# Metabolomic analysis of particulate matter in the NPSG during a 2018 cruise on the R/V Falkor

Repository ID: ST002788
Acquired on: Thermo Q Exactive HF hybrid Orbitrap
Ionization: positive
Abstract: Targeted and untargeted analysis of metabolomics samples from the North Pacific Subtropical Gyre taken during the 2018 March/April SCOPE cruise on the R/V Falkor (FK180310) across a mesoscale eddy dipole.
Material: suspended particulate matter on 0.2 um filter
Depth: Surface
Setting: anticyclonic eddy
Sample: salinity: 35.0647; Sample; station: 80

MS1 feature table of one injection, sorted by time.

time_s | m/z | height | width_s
371 | 336.165 | 5.7e4 | 8
371 | 318.228 | 5.3e4 | 8
371 | 257.102 | 5.3e4 | 9
371 | 355.212 | 5.0e4 | 8
372 | 172.097 | 1.1e5 | 147
372 | 243.159 | 6.8e4 | 80
372 | 218.103 | 6.7e4 | 132
372 | 108.081 | 6.5e4 | 19
372 | 315.301 | 6.3e4 | 7
372 | 119.069 | 6.0e4 | 68
372 | 140.107 | 5.6e4 | 21
372 | 315.143 | 5.4e4 | 20
372 | 110.105 | 4.8e4 | 10
373 | 139.123 | 7.1e4 | 42
373 | 200.128 | 5.4e4 | 29
373 | 319.195 | 5.1e4 | 20
375 | 83.050 | 9.2e4 | 485
375 | 142.123 | 5.2e4 | 12
376 | 288.144 | 6.5e4 | 18
376 | 300.181 | 5.5e4 | 9
377 | 105.074 | 4.7e4 | 10
377 | 256.155 | 4.3e4 | 6
378 | 336.166 | 5.1e4 | 9
378 | 101.071 | 5.1e4 | 5
378 | 182.118 | 4.1e4 | 7
379 | 221.154 | 5.9e4 | 10
379 | 388.233 | 5.8e4 | 26
379 | 327.142 | 5.1e4 | 13
379 | 323.187 | 4.9e4 | 9
379 | 88.051 | 4.8e4 | 27
380 | 259.154 | 7.0e4 | 33
380 | 183.113 | 6.5e4 | 103
380 | 311.148 | 5.7e4 | 12
380 | 406.208 | 5.4e4 | 26
380 | 101.108 | 5.1e4 | 23
380 | 192.123 | 5.0e4 | 16
380 | 212.136 | 4.2e4 | 5
381 | 176.128 | 1.1e5 | 21
381 | 169.069 | 5.0e4 | 14
384 | 110.105 | 6.7e4 | 5
